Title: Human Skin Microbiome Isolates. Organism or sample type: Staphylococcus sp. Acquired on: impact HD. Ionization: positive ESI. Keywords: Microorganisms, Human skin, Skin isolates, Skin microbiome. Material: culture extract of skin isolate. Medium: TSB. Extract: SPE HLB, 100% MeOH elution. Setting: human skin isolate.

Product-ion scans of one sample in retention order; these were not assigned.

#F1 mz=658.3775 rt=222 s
70.0289:124 120.0528:125 189.0668:147 229.1372:137 245.0982:999 246.1034:128 342.1721:194 455.2621:204 583.3229:371 584.3249:155

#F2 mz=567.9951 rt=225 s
70.0290:242 86.0633:348 169.1112:999 183.1281:225 197.1093:324 231.1531:293 338.1248:461 409.2008:340 437.1981:359 510.7991:213

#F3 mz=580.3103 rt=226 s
70.0289:410 86.0633:722 118.0581:309 169.1111:999 195.0558:228 197.1081:216 213.0684:206 231.1537:465 424.2078:283 500.2812:279

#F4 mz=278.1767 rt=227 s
91.0219:474 105.0394:578 117.0413:661 155.0616:425 179.0636:346 191.0651:999 205.0816:615 218.0910:719 233.1157:829 278.1765:355

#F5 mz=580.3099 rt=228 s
70.0297:444 86.0632:877 118.0578:358 169.1107:999 183.1278:292 229.1382:314 231.1539:545 263.1238:427 424.2073:330 500.2846:303

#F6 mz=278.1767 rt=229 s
91.0217:424 105.0393:538 117.0412:595 155.0614:336 179.0636:349 191.0654:999 205.0817:490 218.0912:648 233.1157:727 278.1766:361

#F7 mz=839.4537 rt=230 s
227.0857:227 381.2061:308 409.2022:837 410.2051:189 480.2780:221 489.2346:295 508.2737:999 509.2768:302 583.3235:502 607.3441:445

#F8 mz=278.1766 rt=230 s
91.0218:445 105.0395:557 117.0410:564 155.0616:398 178.0558:302 191.0651:999 204.0728:323 205.0820:423 218.0909:622 233.1166:608

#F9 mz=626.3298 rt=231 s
183.1285:339 211.1256:260 229.1378:167 273.1206:613 274.1239:104 301.1176:363 398.1735:105 541.0074:100 623.0315:999 624.0327:238

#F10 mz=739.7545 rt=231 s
86.0634:331 150.0327:286 189.0662:476 211.1251:322 227.0851:630 229.1372:536 263.1269:481 342.1728:348 583.3232:999 584.3260:342

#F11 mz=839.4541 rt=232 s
169.1115:259 227.0860:239 381.2054:312 409.2018:876 480.2784:218 489.2330:326 508.2734:999 509.2760:306 583.3227:442 607.3455:399

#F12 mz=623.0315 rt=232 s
189.0667:184 393.9629:207 413.9698:126 415.9659:112 455.9827:168 475.9896:194 477.9851:341 540.0046:999 558.0159:314 623.0312:952

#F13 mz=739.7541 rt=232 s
70.0290:401 150.0334:393 189.0661:891 211.1264:442 227.0852:702 229.1372:783 263.1266:724 455.2604:403 583.3240:999 584.3253:399

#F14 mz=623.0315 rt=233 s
189.0666:150 393.9638:216 413.9704:149 415.9670:135 455.9822:200 475.9884:233 477.9852:367 540.0038:999 558.0154:326 623.0309:924

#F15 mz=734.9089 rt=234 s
86.0267:88 86.0627:145 120.0520:87 189.0662:999 190.0686:100 229.1372:232 263.1262:155 583.3201:91 644.0079:279 680.4011:79

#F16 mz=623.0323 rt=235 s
331.9433:130 393.9634:250 413.9696:152 415.9655:127 455.9825:210 475.9901:238 477.9850:387 540.0037:999 558.0146:320 623.0318:973

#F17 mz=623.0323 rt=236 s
189.0667:172 393.9635:236 413.9709:147 415.9672:141 455.9822:207 475.9894:222 477.9852:379 540.0042:999 558.0150:324 623.0316:906

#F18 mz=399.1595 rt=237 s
167.0369:114 185.0503:272 186.0539:31 195.0348:52 213.0474:184 248.1027:138 249.1062:33 266.1143:999 267.1178:192 268.1192:43

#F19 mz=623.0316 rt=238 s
183.1279:323 211.1255:233 273.1205:415 301.1174:268 393.9629:226 475.9896:227 477.9852:365 540.0038:999 558.0142:331 623.0320:954

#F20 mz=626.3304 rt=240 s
183.1281:785 188.0250:151 206.0372:224 211.1254:520 273.1208:999 274.1238:206 301.1177:582 398.1747:204 623.0321:920 624.0332:192

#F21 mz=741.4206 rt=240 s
227.1011:114 255.0980:498 256.1011:72 283.0948:992 284.0977:206 380.1526:999 381.1567:246 465.2457:104 493.2406:246 494.2431:111

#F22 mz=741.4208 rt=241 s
227.1005:117 255.0976:518 256.1023:79 283.0946:999 284.0977:207 380.1525:870 381.1554:247 465.2460:93 493.2409:214 494.2434:87

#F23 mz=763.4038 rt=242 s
169.1120:61 189.0666:68 244.1129:248 463.2849:195 646.3226:63 664.3315:130 665.3335:66 745.3907:107 746.3951:65 763.4023:999

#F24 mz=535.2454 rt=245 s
263.1254:44 504.2301:54 513.2325:102 513.7307:49 520.2366:41 521.2482:79 526.2407:161 526.7393:112 527.2429:41 535.2446:999

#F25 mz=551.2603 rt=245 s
70.0294:32 147.0521:38 185.0510:36 213.0476:65 244.1137:121 264.0977:36 280.1313:999 281.1347:198 308.1269:310 309.1304:74

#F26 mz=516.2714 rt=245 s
70.0291:239 136.0496:999 184.1852:840 185.1895:182 209.1703:154 227.0868:278 250.1047:180 278.1024:158 314.1221:147 397.1682:168

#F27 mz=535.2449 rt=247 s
263.1237:120 374.1051:65 504.2297:67 513.2341:106 513.7323:67 521.2450:94 526.2391:194 526.7394:144 527.2408:80 535.2452:999

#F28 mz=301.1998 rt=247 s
73.9876:108 81.0356:165 87.0227:409 88.0073:165 95.0538:537 98.9769:210 109.0729:115 116.0044:277 133.0343:999 186.1642:577

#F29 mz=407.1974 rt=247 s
110.0406:16 129.0765:26 211.1249:24 226.1351:14 263.0661:22 308.1098:14 350.1170:17 351.1326:142 352.1359:44 407.1970:999

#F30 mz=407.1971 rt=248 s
70.0280:24 120.0528:38 129.0766:21 211.1251:18 308.1089:15 351.1315:173 352.1342:24 405.2238:18 405.2491:18 407.1971:999

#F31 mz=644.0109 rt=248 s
70.0290:680 129.0748:743 136.0498:797 155.0583:940 169.1109:792 171.0532:936 229.1368:999 263.1267:905 531.2816:789 644.0131:823

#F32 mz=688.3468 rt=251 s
86.0629:107 116.0420:97 183.1280:316 211.1253:465 229.1367:145 326.1962:154 335.1395:999 336.1429:200 363.1351:395 364.1345:110

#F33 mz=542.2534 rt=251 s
511.2335:39 520.2416:81 520.7401:55 527.2499:37 528.2554:57 528.7554:33 533.2488:135 533.7469:107 534.2497:38 542.2525:999

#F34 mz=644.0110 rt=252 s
70.0289:258 120.0515:197 129.0766:183 197.1068:196 229.1357:223 263.1250:229 542.2524:999 542.7567:545 543.2594:230 644.0099:200

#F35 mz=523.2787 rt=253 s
136.0497:999 198.2020:998 199.0893:171 199.2041:175 227.0856:322 233.0754:165 250.1024:135 278.0989:174 307.0806:141 314.1234:166

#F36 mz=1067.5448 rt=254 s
542.2513:276 542.7531:156 543.2542:70 1009.4726:19 1011.5073:18 1028.5483:38 1039.4882:24 1045.5554:45 1046.5647:32 1067.5455:999

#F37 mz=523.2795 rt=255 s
136.0492:882 148.9876:186 198.2026:999 199.0875:297 199.2050:175 227.0831:185 278.0996:232 280.1313:233 296.1117:192 521.3340:179

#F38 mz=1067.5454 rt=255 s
70.0299:45 189.0679:39 229.1388:37 326.1951:45 542.2516:178 542.7559:116 543.2546:38 1028.5416:40 1063.5852:36 1067.5449:999

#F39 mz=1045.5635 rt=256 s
314.1235:252 993.5022:184 1010.5316:251 1011.5135:462 1012.5141:312 1027.5535:389 1028.5442:835 1029.5503:344 1030.5405:221 1045.5619:999

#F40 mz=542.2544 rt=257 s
263.1248:193 266.1125:124 280.1337:112 308.1251:125 391.2006:99 520.7387:130 528.2593:101 533.2454:140 533.7480:143 542.2516:999

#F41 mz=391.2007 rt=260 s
130.9740:65 148.9863:82 166.9989:80 171.0834:52 197.1099:57 223.0346:64 253.0798:50 389.2131:999

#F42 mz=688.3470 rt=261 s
116.0417:110 183.1281:625 211.1254:548 268.0575:286 326.1970:221 335.1404:999 336.1432:256 363.1364:528 364.1385:124 460.1935:143

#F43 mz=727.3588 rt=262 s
183.1295:412 211.1258:550 229.1363:101 307.0714:114 326.1964:248 374.1515:999 375.1566:228 402.1494:469 403.1570:148 622.0248:116

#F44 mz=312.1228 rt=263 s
167.0376:573 168.0394:70 185.0501:999 186.0534:108 195.0356:87 213.0471:259 214.0519:35 248.1036:129 266.1145:569 267.1169:61

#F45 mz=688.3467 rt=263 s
116.0417:121 183.1281:599 211.1259:433 268.0574:310 326.1965:236 335.1400:999 336.1435:250 363.1375:561 364.1389:147 460.1926:151

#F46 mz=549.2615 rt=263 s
518.7426:48 527.2472:89 527.7513:51 535.2586:40 535.7642:35 540.2528:108 540.7521:119 541.2562:35 547.3568:73 549.2610:999

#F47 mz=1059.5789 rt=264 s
227.0863:137 1007.5176:137 1023.5576:169 1024.5493:268 1025.5277:520 1026.5352:207 1041.5585:286 1042.5552:735 1043.5552:372 1059.5795:999

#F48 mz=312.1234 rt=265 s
167.0378:537 168.0406:70 185.0501:999 186.0534:125 195.0348:79 213.0474:288 214.0502:41 248.1031:212 266.1140:517 267.1171:44

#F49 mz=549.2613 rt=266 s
229.1381:117 527.2482:121 527.7416:68 534.2531:88 535.2647:94 540.2538:183 540.7574:131 541.2632:69 547.3580:280 549.2595:999

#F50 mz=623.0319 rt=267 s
331.9435:130 393.9630:243 413.9701:131 415.9660:145 455.9827:228 475.9901:230 477.9856:395 540.0037:978 558.0144:375 623.0319:999

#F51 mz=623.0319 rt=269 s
331.9437:133 393.9636:220 413.9703:166 415.9665:116 455.9812:191 475.9899:207 477.9852:357 540.0037:999 558.0146:296 623.0320:904

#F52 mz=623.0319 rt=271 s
331.9440:127 393.9634:233 413.9697:163 415.9652:128 455.9827:215 475.9893:224 477.9850:379 540.0038:999 558.0151:321 623.0314:830

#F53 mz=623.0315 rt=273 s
331.9444:120 393.9628:197 413.9704:153 415.9663:135 455.9820:199 475.9889:214 477.9854:382 540.0034:999 558.0148:330 623.0314:986

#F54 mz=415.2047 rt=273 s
91.0217:53 105.0411:21 107.0556:86 117.0440:34 119.0571:999 120.0600:125 133.0380:31 135.0544:125 136.0553:34

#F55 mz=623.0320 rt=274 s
331.9435:117 393.9630:231 413.9707:133 415.9660:143 455.9834:209 475.9890:229 477.9855:409 540.0035:988 558.0153:330 623.0308:999

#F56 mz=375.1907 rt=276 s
179.0313:94 211.0603:189 302.1219:76 319.1247:107 343.1631:688 344.1665:172 358.1871:999 359.1906:286 360.1883:68 375.1903:968

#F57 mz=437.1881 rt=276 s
229.1385:22 375.1902:33 397.1736:999 398.1765:210 399.1710:43 415.1843:211 416.1871:58 435.2649:21 437.1890:349

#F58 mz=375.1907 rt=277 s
179.0306:82 211.0599:202 302.1212:73 319.1250:112 343.1630:683 344.1657:175 358.1871:999 359.1903:279 360.1878:62 375.1903:988

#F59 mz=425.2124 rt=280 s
130.9744:246 148.9877:134 167.0374:79 185.0500:251 213.0481:236 248.1032:63 266.1145:999 267.1172:200 280.1293:225 294.1118:66

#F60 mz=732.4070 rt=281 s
102.0235:191 115.0581:457 136.0500:500 148.9877:183 226.1017:649 231.0804:187 377.0089:277 384.2659:419 622.0272:420 644.0087:999

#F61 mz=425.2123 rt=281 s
130.9747:602 148.9878:299 167.0000:130 185.0500:178 195.0347:85 213.0478:236 248.1031:95 266.1148:999 267.1186:307 280.1306:341

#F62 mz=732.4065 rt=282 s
102.0244:125 115.0563:209 130.9736:160 148.9876:112 198.1033:140 226.1024:191 384.2655:128 622.0290:221 644.0120:999 645.0139:126

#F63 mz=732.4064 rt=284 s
115.0078:189 115.0555:87 130.9753:187 148.9879:149 150.9841:94 226.1002:94 377.0092:136 622.0253:368 644.0094:999 645.0142:155

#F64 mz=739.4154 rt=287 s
70.0283:155 102.0253:146 115.0580:273 136.0497:248 226.1012:301 249.1448:137 398.2837:186 588.8445:146 644.0090:999 645.0118:322

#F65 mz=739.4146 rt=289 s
115.0065:82 115.0572:97 136.0490:138 155.0589:64 169.0722:64 226.1037:107 540.7704:94 644.0118:999 645.0146:219 737.5028:419

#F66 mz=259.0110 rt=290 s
98.9443:121 130.9745:999 148.9869:438 166.9547:42 166.9999:294 184.9680:46 211.0345:72 217.0560:41 223.0305:40 229.0437:57

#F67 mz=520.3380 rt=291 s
84.0474:24 86.0635:50 104.0765:238 124.9721:89 129.0759:61 184.0520:999 185.0557:49 258.0952:34 518.3162:24 520.3340:188

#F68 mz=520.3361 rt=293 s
86.0649:92 104.0760:232 124.9697:94 130.9733:57 167.0032:45 184.0519:999 185.0572:65 502.3223:88 517.3245:43 520.3327:124

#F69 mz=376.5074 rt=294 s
112.9614:24 130.9742:145 148.9876:104 166.9996:69 223.0327:99 255.2172:999 256.2212:209 320.2447:27 374.3175:98

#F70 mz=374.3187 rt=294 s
95.0539:40 112.9626:58 130.9747:226 148.9885:190 167.0015:125 205.0187:52 223.0316:84 255.2174:999 256.2187:152 315.1458:42

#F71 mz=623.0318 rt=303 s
331.9433:144 393.9630:239 413.9705:165 415.9661:149 455.9829:195 475.9893:217 477.9856:380 540.0042:999 558.0140:334 623.0319:902

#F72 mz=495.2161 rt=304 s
105.0034:601 154.9918:37 184.0511:43 211.0594:139 373.1753:41 374.1828:35 439.1512:190 440.1538:42 478.2146:67 495.2167:999

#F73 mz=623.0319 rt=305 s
331.9427:130 393.9636:227 413.9709:162 415.9664:149 455.9830:212 475.9896:220 477.9849:436 540.0041:999 558.0142:339 623.0317:936

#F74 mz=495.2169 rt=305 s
105.0034:748 106.0071:58 154.9915:33 211.0600:181 212.0638:33 373.1737:52 439.1511:173 440.1535:40 478.2104:56 495.2165:999

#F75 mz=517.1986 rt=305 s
86.0639:30 104.0794:26 124.9711:38 130.9743:40 184.0526:511 305.2376:30 335.1858:43 353.1822:27 515.3668:48 517.1990:999

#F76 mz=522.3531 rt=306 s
86.0631:40 104.0760:154 124.9737:102 184.0522:999 185.0556:44 339.2788:27 519.2014:52 520.2072:24 522.3494:107

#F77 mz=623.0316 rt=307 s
331.9436:130 393.9624:243 413.9701:168 415.9668:139 455.9821:195 475.9890:225 477.9852:371 540.0041:999 558.0148:339 623.0319:887

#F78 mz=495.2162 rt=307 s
105.0038:745 154.9918:42 211.0607:204 373.1712:61 374.1884:44 439.1546:191 440.1524:177 478.2097:62 493.3120:159 495.2167:999

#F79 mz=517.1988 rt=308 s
104.0774:137 124.9724:45 129.0771:49 130.9751:53 140.0408:65 184.0522:300 197.1096:45 335.1765:48 515.3376:47 517.1989:999

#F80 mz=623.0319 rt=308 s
331.9426:139 393.9627:239 413.9704:163 415.9661:139 455.9837:204 475.9897:240 477.9847:412 540.0036:999 558.0159:349 623.0309:854

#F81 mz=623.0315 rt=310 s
331.9440:123 393.9639:245 413.9706:145 415.9660:148 455.9826:217 475.9888:213 477.9849:391 540.0041:999 558.0150:356 623.0310:888

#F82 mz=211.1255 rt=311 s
70.0296:620 72.0087:99 86.0631:440 98.0278:707 114.0631:630 138.1014:775 153.0413:135 154.0498:786 183.1285:409 211.1262:999

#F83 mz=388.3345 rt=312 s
88.0419:50 97.0696:27 114.0619:73 132.0754:711 133.0783:64 150.0864:68 269.2313:30 283.2498:999 284.2545:201 388.3366:190

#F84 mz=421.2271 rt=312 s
98.9429:191 130.9739:902 146.9578:804 148.9869:569 167.0003:495 211.1269:259 221.0355:366 321.1326:954 419.1820:197 421.2277:999

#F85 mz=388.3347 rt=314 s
88.0441:39 114.0627:114 130.9734:33 132.0755:736 133.0776:80 176.9876:44 283.2502:999 284.2528:258 285.2579:40 388.3341:136

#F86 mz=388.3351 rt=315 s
88.0411:82 114.0613:80 132.0755:720 133.0789:89 148.9848:45 150.0867:64 166.9966:46 283.2498:999 284.2546:209 388.3318:157

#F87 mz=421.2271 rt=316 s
98.9449:145 112.9607:176 130.9755:999 148.9877:534 155.0568:136 166.9998:414 223.0337:133 321.1297:144 333.9403:147 421.2273:200

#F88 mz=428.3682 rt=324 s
81.0356:31 97.0701:22 121.0726:20 309.2672:999 310.2716:325 311.2794:28 428.3669:128

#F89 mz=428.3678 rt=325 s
121.0717:27 129.0748:24 309.2671:999 310.2696:257 311.2732:52 324.3112:34 428.3681:109

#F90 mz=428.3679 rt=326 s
93.0366:26 97.0695:26 123.0899:20 130.9774:21 309.2671:999 310.2700:205 324.3141:48 428.3674:122

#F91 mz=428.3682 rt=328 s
95.0518:25 109.0726:26 123.0520:23 130.9746:49 135.0898:32 148.9895:23 309.2681:999 310.2711:287 311.2833:35 324.3139:27

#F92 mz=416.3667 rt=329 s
283.2503:142 284.2517:34 297.2661:999 298.2696:254 299.2736:30 416.3662:62

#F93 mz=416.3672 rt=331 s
283.2499:697 284.2544:153 297.2662:999 298.2704:223 299.2715:39 416.3667:125

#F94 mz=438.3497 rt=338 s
70.0299:39 114.0636:46 132.0751:554 183.1308:55 229.1391:59 323.2832:29 395.1560:213 396.1602:40 436.2967:31 438.3500:999

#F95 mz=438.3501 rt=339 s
88.0436:37 132.0757:430 133.0790:58 211.1292:58 229.1391:80 395.1588:232 396.1616:48 398.2429:44 438.3495:999

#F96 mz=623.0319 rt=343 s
331.9432:106 393.9631:195 413.9696:135 415.9651:139 455.9825:196 475.9893:201 477.9848:349 540.0037:999 558.0151:308 623.0307:928

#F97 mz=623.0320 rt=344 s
393.9642:207 413.9706:140 415.9664:131 455.9831:180 475.9897:203 477.9846:380 540.0038:999 541.0078:100 558.0152:302 623.0313:955

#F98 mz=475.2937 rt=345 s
147.0914:43 251.0318:999 252.0344:119 269.0412:47 307.0982:864 308.1021:199 311.2810:34 363.1629:763 364.1649:222 419.2291:43

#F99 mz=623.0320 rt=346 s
331.9443:125 393.9636:237 413.9705:135 415.9667:146 455.9827:194 475.9899:232 477.9852:408 540.0043:999 558.0146:326 623.0321:892

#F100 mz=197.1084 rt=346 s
70.0298:189 72.0450:203 98.0288:285 124.0843:344 141.1115:118 153.0412:141 154.0498:999 169.1092:201 180.0806:76 197.1070:247

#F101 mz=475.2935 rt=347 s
251.0310:999 252.0364:110 253.0353:48 269.0459:47 299.0502:48 307.0968:935 308.1028:181 363.1628:782 364.1701:179 419.2314:49

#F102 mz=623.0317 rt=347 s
331.9436:124 393.9633:216 413.9714:161 415.9677:142 455.9823:186 475.9896:224 477.9847:352 540.0040:999 558.0151:321 623.0317:835

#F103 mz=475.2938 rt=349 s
174.9921:26 251.0317:917 252.0331:194 269.0413:35 307.0972:999 308.1000:200 325.1122:37 363.1642:853 364.1673:186 419.2280:54

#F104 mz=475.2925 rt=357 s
147.0915:66 251.0317:999 252.0347:233 307.0981:999 308.1012:199 311.2824:90 312.2883:43 363.1635:806 364.1659:205

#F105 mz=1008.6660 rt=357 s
227.1584:254 324.2064:342 328.1777:234 437.2935:233 441.2669:368 455.3059:309 568.3922:347 685.4510:999 686.4507:355 1008.6656:856

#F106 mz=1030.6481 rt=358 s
707.4327:9 1030.6469:999

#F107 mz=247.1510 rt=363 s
70.0281:83 83.0265:56 98.0279:73 107.0316:52 120.0519:215 124.0588:999 125.0633:81 148.0617:248 154.0508:158 174.1043:58

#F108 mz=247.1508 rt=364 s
98.0284:110 99.0352:57 107.0304:55 120.0519:270 124.0593:999 148.0629:268 154.0499:280 165.0904:99 217.1168:69

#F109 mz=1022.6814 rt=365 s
328.1755:240 338.2233:251 356.2347:207 441.2648:414 451.3114:214 469.3254:368 582.4077:249 685.4491:999 686.4506:327 1022.6833:891

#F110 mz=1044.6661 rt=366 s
1044.6620:999

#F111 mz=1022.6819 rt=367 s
227.1591:296 338.2226:244 356.2347:214 441.2651:527 451.3111:309 469.3233:299 582.4111:323 685.4502:999 686.4548:367 1022.6801:844

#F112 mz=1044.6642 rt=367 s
707.4427:8 800.4900:8 1044.6638:999

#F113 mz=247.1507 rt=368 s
103.0241:38 107.0302:63 120.0521:119 121.0501:37 124.0594:999 125.0610:45 148.0619:209 149.0654:43 154.0492:143 165.0899:86

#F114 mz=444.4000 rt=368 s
84.0485:44 311.2818:999 312.2870:345 340.3196:52 444.4037:105

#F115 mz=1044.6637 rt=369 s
707.4345:6 1044.6647:999

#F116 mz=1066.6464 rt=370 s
1048.6509:69 1049.6527:45 1066.6466:999

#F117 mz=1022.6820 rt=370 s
227.1584:302 328.1770:274 338.2220:261 441.2658:533 451.3127:279 469.3231:328 582.4114:289 685.4517:999 686.4519:359 1022.6819:802

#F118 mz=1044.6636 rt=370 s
707.4341:7 1044.6639:999
